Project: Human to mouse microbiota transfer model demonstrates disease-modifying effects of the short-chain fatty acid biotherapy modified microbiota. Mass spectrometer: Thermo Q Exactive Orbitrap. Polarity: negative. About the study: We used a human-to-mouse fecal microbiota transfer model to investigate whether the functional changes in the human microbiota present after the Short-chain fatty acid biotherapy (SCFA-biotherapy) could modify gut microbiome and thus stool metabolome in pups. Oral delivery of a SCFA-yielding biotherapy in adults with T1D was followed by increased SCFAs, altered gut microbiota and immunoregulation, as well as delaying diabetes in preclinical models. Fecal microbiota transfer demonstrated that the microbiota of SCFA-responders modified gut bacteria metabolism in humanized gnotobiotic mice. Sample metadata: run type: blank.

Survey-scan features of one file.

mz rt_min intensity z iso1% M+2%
214.9255 14.36 3.2e4 - - -
680.7504 14.37 4.1e4 - - -
151.0399 14.37 3.5e4 - - -
657.7598 14.39 4.2e4 - - -
596.7835 14.39 3.4e4 - - -
426.8560 14.39 3.3e4 - - -
292.9072 14.41 1.0e5 - - -
489.8175 14.41 8.7e4 - - -
612.7940 14.41 7.7e4 - - -
436.8364 14.41 7.1e4 - - -
570.7828 14.41 6.0e4 - - -
651.7695 14.41 3.5e4 - - -
267.9080 14.42 8.6e4 - - -
289.9028 14.42 8.2e4 - - -
534.8128 14.42 6.5e4 - - -
248.4126 14.42 6.3e4 - - -
135.0308 14.42 4.5e4 - - -
363.8756 14.42 4.3e4 - - -
346.3880 14.42 3.2e4 - - -
457.3324 14.42 3.0e4 - - -
715.4709 14.42 2.8e4 - - -
383.8526 14.44 8.5e4 - - -
334.8787 14.44 4.9e4 - - -
342.3688 14.44 4.5e4 - - -
322.8829 14.44 4.1e4 - - -
730.7285 14.44 3.9e4 - - -
420.8643 14.44 3.9e4 - - -
662.7520 14.44 3.4e4 - - -
667.7497 14.44 3.0e4 - - -
170.0822 14.44 2.9e4 - - -
403.8495 14.45 1.1e5 - - -
478.8214 14.45 8.0e4 - - -
387.3628 14.45 4.5e4 - - -
604.7767 14.45 4.4e4 - - -
561.7823 14.45 3.2e4 - - -
178.8151 14.47 4.8e4 - - -
676.7465 14.47 4.3e4 - - -
751.7182 14.47 3.7e4 - - -
293.4071 14.47 3.6e4 - - -
752.7248 14.47 3.6e4 - - -
260.4201 14.47 3.5e4 - - -
449.8422 14.47 3.1e4 - - -
100.9782 14.49 4.4e4 - - -
793.7051 14.49 3.7e4 - - -
743.7290 14.49 3.1e4 - - -
498.8156 14.50 5.6e4 - - -
638.7656 14.50 3.5e4 - - -
260.9184 14.50 3.1e4 - - -
329.8875 14.50 3.1e4 - - -
142.9171 14.52 9.7e4 - - -
280.8985 14.52 8.6e4 - - -
395.8613 14.52 7.8e4 2 41 -
688.7431 14.52 3.4e4 - - -
457.8311 14.53 4.9e4 - - -
640.7688 14.53 4.7e4 - - -
415.8577 14.53 4.6e4 - - -
440.3449 14.53 3.4e4 - - -
624.7676 14.53 3.0e4 - - -
408.8291 14.53 3.0e4 - - -
164.0717 14.53 3.0e4 - - -
370.8642 14.55 8.5e4 - - -
517.7992 14.55 6.8e4 - - -
342.8805 14.55 6.2e4 - - -
320.8944 14.55 4.9e4 - - -
125.0355 14.55 4.8e4 - - -
203.9287 14.55 3.9e4 - - -
347.8589 14.55 3.0e4 - - -
100.9924 14.56 4.7e4 - - -
574.7892 14.56 3.6e4 - - -
212.8346 14.56 3.3e4 - - -
248.9275 14.58 1.1e5 - - -
297.8854 14.58 9.4e4 - - -
392.8529 14.58 4.6e4 - - -
543.3004 14.60 3.4e4 2 90 -
257.4116 14.60 3.3e4 - - -
362.8761 14.61 7.4e4 - - -
656.7480 14.61 5.3e4 - - -
551.7961 14.61 5.0e4 - - -
415.3465 14.61 3.6e4 - - -
395.3508 14.61 3.1e4 - - -
368.8692 14.63 9.4e4 - - -
280.9051 14.63 8.9e4 - - -
301.3949 14.63 7.0e4 - - -
453.8241 14.63 6.5e4 - - -
665.7507 14.63 4.1e4 - - -
547.7786 14.63 3.3e4 - - -
281.3985 14.63 3.1e4 - - -
539.7912 14.64 6.1e4 - - -
486.8086 14.64 5.9e4 - - -
238.9484 14.64 5.8e4 - - -
248.9110 14.64 5.4e4 - - -
444.8242 14.64 4.7e4 - - -
646.7631 14.64 4.7e4 - - -
536.7809 14.64 3.7e4 - - -
582.7764 14.64 3.3e4 - - -
687.7430 14.66 4.1e4 - - -
510.8095 14.66 4.1e4 - - -
100.9781 14.66 3.8e4 - - -
342.3681 14.66 3.5e4 - - -
748.7119 14.66 3.4e4 - - -
